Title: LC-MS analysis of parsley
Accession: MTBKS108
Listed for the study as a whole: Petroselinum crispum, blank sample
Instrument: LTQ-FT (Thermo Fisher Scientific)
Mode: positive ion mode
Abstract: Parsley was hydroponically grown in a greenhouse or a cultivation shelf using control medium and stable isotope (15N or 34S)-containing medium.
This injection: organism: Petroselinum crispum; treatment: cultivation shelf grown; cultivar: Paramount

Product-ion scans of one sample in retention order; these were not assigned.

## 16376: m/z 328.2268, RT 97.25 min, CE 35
286.2507=100 268.2461=42 310.3475=30 309.2302=17 285.3501=10 270.2947=9 284.2656=6 300.2377=5 260.2303=4 242.1417=3 271.2940=3 183.1815=2 258.2161=2 228.2579=2 191.1771=2 213.1808=2 249.2277=2

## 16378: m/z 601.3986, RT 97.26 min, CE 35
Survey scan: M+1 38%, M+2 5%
409.3314=100 584.5084=97 585.4929=24 567.4693=8 484.4922=7 549.4320=6 566.4569=4 485.4729=4 486.4709=3 550.4198=2

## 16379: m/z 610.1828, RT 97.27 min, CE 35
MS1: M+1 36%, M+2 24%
356.1214=100 355.0956=77 357.0984=43 267.1547=14 593.4414=13 281.1314=10 268.0821=9 282.0795=7 594.4345=7 371.2515=6 221.0209=6 283.1136=5 222.1537=5 551.4398=4 269.0783=4 579.4105=4 595.3286=4 372.2658=3 373.1005=3 577.8916=3 490.0895=3 536.9581=3 481.4582=2 417.2070=2 252.1659=2 416.2181=2 549.6706=2 285.0127=2

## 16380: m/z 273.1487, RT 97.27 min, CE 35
202.0258=100 255.2181=6 203.0833=5 245.1833=4 244.2535=4 173.0729=3 174.9970=3 133.0137=3 146.9493=2 231.1449=2 161.2055=2

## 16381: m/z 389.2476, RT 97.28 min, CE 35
371.3175=100 275.1853=72 259.2692=43 236.1689=39 342.2969=38 277.1846=28 276.2177=22 360.3734=20 343.2874=16 361.3874=16 261.1189=14 318.2312=14 287.2711=12 244.1789=12 257.2919=11 237.1721=11 247.3056=11 136.9291=10 249.1665=10 231.2368=9 301.3188=7 217.1156=7 218.1005=7 273.2426=6 245.1647=6 233.2032=6 346.4299=6 286.2211=6

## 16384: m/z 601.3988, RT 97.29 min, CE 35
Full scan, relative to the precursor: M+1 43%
409.3153=100 584.5099=41 585.4666=15 484.4371=3 567.4908=3 549.4432=3 566.6751=2

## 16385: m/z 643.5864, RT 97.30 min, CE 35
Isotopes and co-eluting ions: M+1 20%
625.4962=100 437.3649=37 626.6634=33 624.6811=29 585.3578=21 613.5456=20 597.4003=20 197.1372=19 392.3469=17 365.3815=17 389.4503=16 517.5934=15 587.3134=15 579.5413=14 483.5449=14 413.2892=14 531.5172=13 596.7145=12 463.1434=12 494.6036=12 598.5821=12 607.4925=11 395.3715=11 581.3243=10 391.4271=10 572.1190=10 325.1805=10 612.4858=9

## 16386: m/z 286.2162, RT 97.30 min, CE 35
268.2192=100 284.2982=77 258.2387=39 270.2272=35 271.2362=22 201.1283=21 257.2298=18 244.2752=18 216.2307=13 242.2672=10 269.1857=9 228.2053=9 186.1956=6 243.1680=5 256.2531=4 188.1724=4 200.0746=4 172.9943=4 214.0886=3 187.0788=3 202.1746=3 229.1665=3 159.1389=3 230.2500=3 245.2927=2 183.1520=2 199.1581=2 203.0171=2

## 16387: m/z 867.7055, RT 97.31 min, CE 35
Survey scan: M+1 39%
849.8970=100 675.8326=29 848.6594=18 717.9252=18 663.4363=18 715.9372=15 687.6778=15 645.5479=15 755.6993=15 823.9287=14 689.6192=14 677.7632=14 811.7679=14 797.8050=13 783.8270=13 839.0761=13 770.0714=13 537.4342=12 743.8728=12 741.8821=12 727.6452=12 423.4714=12 699.6384=12 824.8981=11 756.7386=10 522.3455=10 825.9287=10 713.7310=10

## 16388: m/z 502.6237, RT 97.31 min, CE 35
484.4517=100 485.4356=56 428.4092=36 410.3913=33 445.5174=19 444.5364=15 356.1591=13 473.3434=12 411.2590=12 181.8398=11 486.4187=11 456.2953=11 358.1031=10 453.2571=10 447.5188=10 474.7175=10 466.8483=9 459.4513=9 457.3314=9 384.4204=8 470.9926=8 375.2497=8 439.2542=8 370.3411=8 409.4306=8 429.3856=8 432.1549=7 267.0404=7

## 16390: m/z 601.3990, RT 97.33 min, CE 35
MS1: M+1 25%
583.4848=100 415.2976=12 548.4872=8 483.4710=8 566.4579=5 565.4767=4 485.4477=4 471.4111=3 484.3318=3 538.5067=2 465.4897=2

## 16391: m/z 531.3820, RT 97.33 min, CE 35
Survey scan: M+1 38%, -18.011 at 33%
471.3868=100 489.4801=93 513.4474=22 373.4265=13 512.4060=12 488.7042=11 387.3906=11 345.3777=11 391.4079=10 401.3387=10 377.3644=9 503.5509=9 363.3538=9 432.4131=9 461.4548=9 443.4420=8 502.5641=7 361.3311=7 364.3662=7 405.4076=7 403.3498=7 333.3174=7 433.4125=6 447.3757=6 501.5092=6 473.4686=6 453.4484=6 357.2435=6

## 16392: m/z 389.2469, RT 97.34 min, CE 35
371.4436=100 275.1393=77 259.1484=65 277.2717=33 276.2231=23 287.2219=18 244.3102=15 236.2147=14 231.1075=14 257.1559=13 261.2975=13 370.7200=12 361.3171=12 342.3350=10 247.2319=9 343.3419=9 249.2709=9 217.1214=7 301.2825=7 233.2828=7 360.2533=6 273.2781=6 305.3344=6 205.1166=6 229.0685=5 219.1755=5 347.4213=5 237.1917=5

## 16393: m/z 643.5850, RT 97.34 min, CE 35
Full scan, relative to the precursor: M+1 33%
625.6403=100 624.8173=60 597.0374=39 437.3949=36 463.2567=26 611.2200=23 513.3975=23 583.2797=22 585.5554=20 409.6555=20 626.6430=19 504.4666=19 487.3447=17 613.4483=16 455.4247=15 599.3333=15 545.5535=15 557.2943=14 531.4758=14 474.7269=14 628.4926=14 575.1579=14 612.3690=14 389.1804=13 405.4717=13 586.4896=13 608.3302=13 515.5284=12

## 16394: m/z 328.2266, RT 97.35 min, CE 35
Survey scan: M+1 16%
286.2958=100 268.2657=39 287.2922=28 310.2697=15 269.2592=12 270.2174=11 285.2672=9 311.2948=7 284.2696=6 271.2381=5 300.2187=4 242.2515=3 260.2027=3 258.2675=2

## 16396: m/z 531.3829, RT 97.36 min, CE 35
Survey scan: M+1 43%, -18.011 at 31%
489.4557=100 471.4623=98 513.4709=13 433.4397=12 387.3547=11 345.3381=11 373.3832=10 363.3073=8 443.4335=7 503.7029=6 343.3044=6 391.3981=5 432.4012=5 502.5191=5 512.4567=5 501.5677=5 453.5289=4 419.3840=4 347.2654=4 429.4851=4 417.4354=4 390.3831=4 321.3282=4 447.4711=4 279.2281=3 261.2828=3 305.1938=3 323.1100=3

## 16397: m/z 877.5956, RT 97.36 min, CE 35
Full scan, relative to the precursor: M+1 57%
817.4577=100 859.1191=57 775.5296=54 565.4802=48 757.4669=43 715.6474=30 547.4504=28 689.5769=23 835.7042=22 834.8710=17 733.7240=16 551.5854=15 591.6472=13 631.7473=13 779.7056=12 423.3820=12 859.9008=12 831.0132=12 613.0445=11 847.9017=11 601.8068=11 633.7497=10 530.6241=10 429.1711=9 493.2083=9 589.4958=8 457.5172=8 583.4702=8

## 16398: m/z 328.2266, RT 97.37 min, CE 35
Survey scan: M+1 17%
286.3274=100 268.2631=42 287.2664=33 310.3012=15 269.2589=15 270.2471=12 311.2653=7 271.2836=7 284.3062=5 260.2634=4 300.2732=4 242.2471=4 258.2353=3 243.2249=2 200.1440=2 244.2244=2

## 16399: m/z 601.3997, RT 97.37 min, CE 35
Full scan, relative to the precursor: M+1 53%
583.4857=100 415.2487=12 483.4033=8 548.5033=7 565.7509=6 566.5673=5 484.4131=3 471.3574=2 538.5244=2 536.6675=2 485.4035=2

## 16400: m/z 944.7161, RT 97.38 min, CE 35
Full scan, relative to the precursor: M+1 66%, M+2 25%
926.2531=100 884.3989=60 816.7080=48 572.4996=45 885.0021=37 512.7089=36 774.7501=31 927.0669=31 854.3389=30 502.3758=27 882.3248=25 756.7651=25 327.3588=23 900.8665=22 908.5819=21 844.2859=21 928.7757=20 530.5952=19 869.5396=18 902.7173=18 885.8591=17 417.4482=16 637.4056=15 814.9539=15 419.0992=15 727.7587=15 841.9150=15 815.8687=14

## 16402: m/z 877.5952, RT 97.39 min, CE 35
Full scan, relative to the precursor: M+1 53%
817.5505=100 775.5922=37 757.7541=37 715.7068=26 835.6776=25 816.5537=24 547.5721=22 697.6211=21 565.4164=21 859.6550=19 587.5547=14 605.2130=12 701.5284=12 858.5693=10 743.5565=10 687.4901=9 733.7641=9 571.8099=9 613.6346=9 569.5229=9 593.6397=9 694.0258=8 449.3682=7 603.8445=7 367.2753=7 457.0967=7 470.4313=7 522.8752=7

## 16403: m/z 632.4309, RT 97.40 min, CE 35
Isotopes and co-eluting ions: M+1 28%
502.5141=100 572.3777=62 503.4848=31 613.5877=17 614.5374=13 446.4667=9 504.3942=7 530.3930=7 589.6420=5 430.3269=5 615.5048=5 573.3672=5 307.3543=5 590.5799=5 386.4625=5 246.0947=3 304.3468=3 346.4282=3 244.2277=3 531.5898=3 271.9617=3 484.5894=3 330.1965=3 370.3636=3 331.2377=3 358.7667=3 332.3320=3 287.3087=3

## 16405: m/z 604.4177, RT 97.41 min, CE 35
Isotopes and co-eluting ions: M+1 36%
409.3048=100 410.2821=24 585.5618=2

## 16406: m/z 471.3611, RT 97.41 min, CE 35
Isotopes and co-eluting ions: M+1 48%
387.3688=100 453.3589=92 373.3387=81 443.4783=67 372.4102=50 345.3175=50 429.4932=48 442.2961=44 401.4840=40 359.3033=40 343.2856=37 357.2742=25 344.3006=24 289.2207=22 317.3051=20 247.2387=20 331.3522=19 415.3782=19 371.4099=19 233.2075=18 261.3000=18 369.4077=17 386.3013=17 259.2437=16 385.3914=16 347.2525=16 303.2487=16 355.3267=14

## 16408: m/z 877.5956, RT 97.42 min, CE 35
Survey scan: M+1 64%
817.6235=100 757.7021=62 775.6055=56 715.6299=48 818.5759=45 835.5363=43 697.6948=32 733.5637=27 776.6862=20 859.4852=15 758.7653=15 861.1617=14 836.9285=13 716.6707=12 547.5297=12 819.6277=11 860.4822=11 566.5759=10 631.5527=10 743.3024=9 687.6738=9 749.3128=8 647.6708=8 705.4262=8 587.5694=8 571.3508=8 650.7912=7 691.4422=7

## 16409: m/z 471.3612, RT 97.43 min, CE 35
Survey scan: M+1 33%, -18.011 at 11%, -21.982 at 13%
373.3319=100 387.3604=86 453.3796=82 345.3362=60 443.4805=51 372.4124=49 343.2746=45 329.2776=43 401.3978=40 359.3256=39 442.5016=31 357.2780=29 429.4829=27 331.3922=27 371.4149=25 344.3952=23 261.2312=21 303.2281=20 317.2926=20 386.3335=20 289.1815=19 259.0995=18 315.2122=18 273.2777=17 415.3951=17 247.0634=17 399.3339=16 452.4016=15

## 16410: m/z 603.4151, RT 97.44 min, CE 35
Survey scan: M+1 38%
409.3693=100 410.3392=20 585.4695=2

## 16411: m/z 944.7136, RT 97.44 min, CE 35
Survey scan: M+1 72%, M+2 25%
572.4144=100 884.0247=94 925.7713=84 885.0244=80 926.6750=74 512.2687=71 614.7864=65 556.7228=60 898.2291=60 504.5903=56 613.9069=49 927.4954=46 385.2559=45 928.1049=43 530.6554=43 442.3832=42 886.2635=39 824.8859=39 751.4147=38 502.5870=38 878.4828=36 702.8566=36 912.7281=35 787.0015=32 844.0757=32 816.5734=31 814.4086=31 808.1492=31

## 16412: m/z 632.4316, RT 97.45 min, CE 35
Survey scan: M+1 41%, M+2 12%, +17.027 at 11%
502.4466=100 572.5372=88 571.9316=35 512.5056=33 503.4757=32 614.4639=23 613.4941=23 590.5363=14 446.4908=13 530.4864=12 589.5583=12 386.3962=10 504.3676=9 418.3972=7 471.5381=7 244.2874=7 573.5010=6 300.2585=6 370.3546=6 384.2184=5 428.5125=5 307.2532=5 374.3826=5 533.4770=5 373.3976=5 342.4173=5 406.4472=5 404.0936=5

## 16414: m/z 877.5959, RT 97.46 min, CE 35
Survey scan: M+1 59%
817.5277=100 775.6014=57 757.6313=53 835.6100=52 715.6066=38 818.5908=30 697.7052=20 733.5759=18 836.7047=17 758.8190=16 547.5721=13 859.6346=13 716.6638=11 747.8245=10 617.5499=10 587.5959=10 565.6317=9 860.7867=8 776.5712=8 548.6459=7 589.7155=6 591.5752=6 489.3840=5 573.4501=5 575.6270=5 487.7310=5 833.8679=5 629.5921=5

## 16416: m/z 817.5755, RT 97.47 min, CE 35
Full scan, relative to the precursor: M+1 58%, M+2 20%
757.7057=100 775.6851=72 715.7896=31 697.6093=18 756.6489=16 799.6912=15 774.9851=10 798.8120=9 639.5623=7 789.5356=7 689.5502=6 629.6547=6 505.4694=6 691.5795=5 739.1763=5 631.8110=5 615.5060=5 493.0801=5 549.1522=5 686.8293=4 657.7181=4 514.4725=4 471.4479=4 450.7501=4 729.7035=4 616.6556=4 773.9728=4 619.6049=4

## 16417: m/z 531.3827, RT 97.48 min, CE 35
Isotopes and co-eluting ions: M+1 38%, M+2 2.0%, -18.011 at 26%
471.4844=100 489.4706=96 472.4683=65 490.5493=57 513.5290=16 433.3849=14 345.3099=13 387.3819=13 373.3740=12 432.4368=11 514.5317=11 503.4995=10 388.3949=9 461.4414=8 374.3610=8 473.4096=8 359.3638=8 391.3289=7 372.4325=7 343.3986=7 419.4714=7 331.3290=6 401.4434=6 442.3733=6 333.3942=6 405.4355=6 389.3892=5 375.3834=5

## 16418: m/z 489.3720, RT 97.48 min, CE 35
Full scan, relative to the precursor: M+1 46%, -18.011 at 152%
471.3713=100 461.4756=61 363.3596=56 391.3860=43 401.1219=29 347.2872=27 377.3496=25 405.4266=22 361.3550=22 390.4408=20 419.4532=20 447.4672=19 349.4089=16 335.3123=13 460.4071=13 445.4441=11 375.4382=10 291.2721=10 323.3849=10 319.3550=9 389.3899=9 431.3492=9 433.5301=9 265.1709=8 293.2789=8 345.3395=8 277.2982=7 279.3040=7

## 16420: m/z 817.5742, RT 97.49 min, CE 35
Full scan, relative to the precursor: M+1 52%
757.6487=100 775.6452=67 715.7376=41 799.7045=22 756.9418=22 775.0289=16 697.7315=16 689.7031=12 733.6189=9 629.6589=9 617.5983=8 675.4562=7 688.7505=7 687.7018=6 599.7205=6 589.4941=6 587.5597=6 639.6779=5 782.2495=5 381.2562=5 555.5616=5 639.0547=5 645.5174=5 647.6000=4 631.6743=4 463.0125=4 547.6382=4 461.3830=4

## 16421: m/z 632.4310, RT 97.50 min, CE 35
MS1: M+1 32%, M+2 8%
572.5806=100 615.6060=50 573.5334=46 512.5099=31 503.5292=29 614.5966=23 530.4114=18 446.4521=18 590.5411=16 575.5761=14 521.4969=11 571.9540=10 513.5312=10 502.5499=9 391.1052=9 519.4525=8 273.2528=7 386.4198=7 244.1961=7 504.5273=7 329.3172=7 370.3157=7 357.3428=7 259.2899=6 520.6856=6 413.3997=6 445.7930=6 587.3838=6

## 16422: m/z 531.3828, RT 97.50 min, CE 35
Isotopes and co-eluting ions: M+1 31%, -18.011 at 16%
471.4531=100 489.4779=86 472.4912=46 490.5078=38 513.4814=21 433.4632=14 387.4365=13 373.3897=12 345.4158=10 503.4194=10 514.4438=9 473.4824=9 488.8106=9 363.3426=8 389.3560=8 391.3148=8 461.5004=8 405.3629=8 432.4365=7 359.3878=7 447.4166=6 502.4288=6 388.4742=6 419.4666=5 443.4511=5 403.4413=5 474.4365=5 401.4767=5

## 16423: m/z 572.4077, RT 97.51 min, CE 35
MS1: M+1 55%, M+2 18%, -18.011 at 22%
530.4758=100 512.4998=81 406.4316=17 554.5552=15 474.4969=11 444.4489=9 553.6724=8 432.4463=8 484.5433=8 372.3647=7 402.4548=6 531.5686=6 544.6940=5 344.4131=5 316.3174=5 445.4471=5 370.3809=5 384.4117=5 513.5468=5 458.5357=4 371.3309=4 346.3099=4 430.4935=4 456.4898=4 555.4201=4 443.7296=4 386.3924=4 543.5609=3

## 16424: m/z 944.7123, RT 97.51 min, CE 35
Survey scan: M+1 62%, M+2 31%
565.6279=100 884.6912=96 928.0112=71 512.5253=64 817.2225=64 899.5938=43 885.5510=41 503.4713=40 927.0014=40 572.4319=38 815.9625=32 329.2212=29 817.8387=28 824.6821=27 614.6671=25 783.4992=22 554.3218=22 810.5190=22 919.7779=21 364.2033=21 910.6158=21 331.8666=21 883.0474=20 814.8633=20 726.6845=19 917.2071=19 621.4580=18 513.5447=18

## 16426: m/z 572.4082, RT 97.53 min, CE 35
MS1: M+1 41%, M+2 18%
530.5539=100 512.4932=82 444.3657=19 406.3361=17 554.5160=15 553.6834=12 474.4149=9 531.5283=9 432.5161=7 384.4607=7 543.4335=6 513.6185=6 372.3322=6 402.4792=6 484.5399=5 401.8553=5 386.3713=5 370.3597=5 456.3646=4 431.3481=4 544.4932=4 555.4670=4 413.4744=4 514.6130=4 428.4937=3 398.3682=3 399.4194=3 494.4503=3

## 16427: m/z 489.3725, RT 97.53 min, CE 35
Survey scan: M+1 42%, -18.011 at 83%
471.4228=100 363.3431=84 461.4937=70 391.3600=63 377.2446=37 401.2018=34 347.2998=31 419.3628=28 405.4381=27 361.3087=23 335.2380=21 390.3658=20 349.3523=19 447.4379=18 373.4366=16 375.2864=16 460.4144=16 429.4726=16 431.3970=16 445.4098=15 433.4023=13 403.4370=12 417.4543=11 279.2415=11 362.4326=11 307.2709=10 265.2605=10 263.2825=10

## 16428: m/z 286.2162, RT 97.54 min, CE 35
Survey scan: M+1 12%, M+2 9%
268.2219=100 284.2271=85 258.2203=42 270.2317=38 201.1749=26 257.0656=25 271.2292=21 244.1859=19 216.1580=14 242.2132=12 186.0685=5 243.1773=5 200.0967=5 187.1285=4 202.1064=4 199.1091=4 188.1854=3 245.1833=3 173.0449=3 229.1550=2 214.1653=2

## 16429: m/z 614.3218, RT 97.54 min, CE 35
572.5477=100 596.3732=86 597.3769=78 554.5454=50 415.2238=46 553.5593=43 595.3323=42 357.1227=42 571.5480=28 358.1309=20 369.3804=20 581.4965=19 573.4149=18 546.3834=18 567.4797=16 568.4797=15 356.0464=14 512.5471=14 569.5240=13 425.3825=13 525.5090=13 371.2431=12 359.0447=12 483.4036=12 327.2353=11 469.6698=11 269.1812=11 439.3087=11

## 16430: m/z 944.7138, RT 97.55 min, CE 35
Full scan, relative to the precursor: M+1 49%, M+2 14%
927.7921=100 565.4414=100 816.5687=94 884.9551=78 926.8617=78 885.8718=73 572.6439=62 512.4937=54 755.7039=48 627.8118=32 843.5362=31 571.8920=30 903.1679=28 824.6429=27 614.8134=26 797.4290=24 503.4946=24 284.1888=21 799.4437=20 374.2856=20 761.7183=20 418.3792=19 474.0237=19 833.6628=18 898.8352=18 703.8373=18 328.7897=18 757.1534=17

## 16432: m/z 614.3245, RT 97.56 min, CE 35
572.5186=100 554.5493=72 596.4091=66 595.4995=65 357.0942=57 553.4841=52 358.1389=48 597.4313=47 415.2118=47 567.5596=29 356.0658=21 569.5817=21 530.5944=20 512.4598=19 571.6091=18 581.3116=18 355.1749=17 425.3380=16 525.3929=15 539.2536=13 369.4119=13 573.5439=13 577.5004=13 365.3794=12 563.6172=12 287.1107=12 409.3778=12 441.3833=11

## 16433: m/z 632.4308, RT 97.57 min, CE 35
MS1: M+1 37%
572.4868=100 573.5731=51 615.5070=49 512.4790=31 614.5561=29 503.4319=26 446.3273=22 590.6686=18 530.5776=14 505.4741=14 513.6782=12 531.5436=12 521.4982=11 307.2881=11 386.3956=10 370.3568=9 519.4200=9 387.3784=8 388.3464=8 423.4030=8 345.2972=7 575.6063=7 275.3405=7 443.5078=7 502.4907=7 329.2683=7 304.2812=7 605.6077=7

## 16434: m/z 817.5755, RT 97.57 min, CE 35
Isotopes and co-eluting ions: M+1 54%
757.6318=100 775.6354=85 758.7084=62 776.5931=40 800.5726=37 715.8412=31 799.7228=20 716.7972=18 584.4036=15 697.6550=14 729.9199=13 640.5689=13 688.9648=12 801.5810=12 615.5561=11 659.6429=11 359.3112=10 690.6386=9 397.6554=9 421.2505=9 760.8595=9 730.8805=9 759.8918=9 671.0380=9 689.7181=8 509.4960=8 358.3536=8 589.6935=8

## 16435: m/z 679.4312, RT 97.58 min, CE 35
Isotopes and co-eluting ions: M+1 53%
661.5189=100 485.4366=32 633.6906=31 660.6875=25 643.3480=24 619.5880=20 618.6535=17 563.4761=15 553.1198=13 475.2208=13 590.2258=11 494.8959=11 429.5109=11 626.1918=10 521.6165=10 575.7115=9 497.6784=9 507.0081=9 519.8211=8 517.6039=8 550.7937=8 561.2717=8 477.5270=8 620.8382=8 662.6253=8 616.6123=8 516.8903=8 634.7604=7

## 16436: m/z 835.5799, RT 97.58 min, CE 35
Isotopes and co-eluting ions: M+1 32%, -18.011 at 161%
817.6085=100 775.7906=89 496.5305=46 793.7026=46 715.7222=23 789.7573=22 816.5096=18 791.0364=18 707.4830=14 329.2356=14 631.4767=13 663.5906=13 687.5710=13 635.4252=13 700.4018=12 733.4436=12 301.0439=12 689.8115=11 265.0912=11 780.3912=10 699.3930=10 807.6277=10 389.2369=10 603.0679=10 563.2339=10 706.6444=10 639.4556=10 520.4026=10

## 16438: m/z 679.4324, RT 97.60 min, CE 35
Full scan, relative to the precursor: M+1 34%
660.9255=100 661.6114=90 485.4771=44 633.3860=24 619.7355=20 591.6120=18 533.6776=16 636.5700=14 643.4600=13 457.4865=12 507.4647=11 447.4865=11 561.6160=10 405.3316=10 514.8591=9 577.6058=9 617.5225=9 631.5080=8 347.2751=8 620.7133=8 524.5450=8 632.6750=8 547.7158=7 496.3718=7 431.3692=7 473.4371=7 647.4084=6 472.2336=6

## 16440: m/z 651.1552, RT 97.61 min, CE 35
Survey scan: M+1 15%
271.0876=100 519.1028=63 632.6461=19 633.6424=14 565.0109=8 433.1658=7 619.2764=5 590.7103=4 604.6910=4 618.5128=3 479.5400=3 313.1629=3 591.4797=3 589.8901=3 521.3475=3 409.0255=3 475.2893=2 461.1298=2 483.5547=2 493.1722=2 608.9781=2 419.2696=2

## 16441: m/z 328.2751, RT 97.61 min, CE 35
286.2647=100 268.2647=40 310.3039=19 270.2352=9 309.2787=5 300.2762=4 284.2631=4 260.2562=4 242.2094=4 271.2329=3 244.2200=3 182.9456=2 258.2099=2
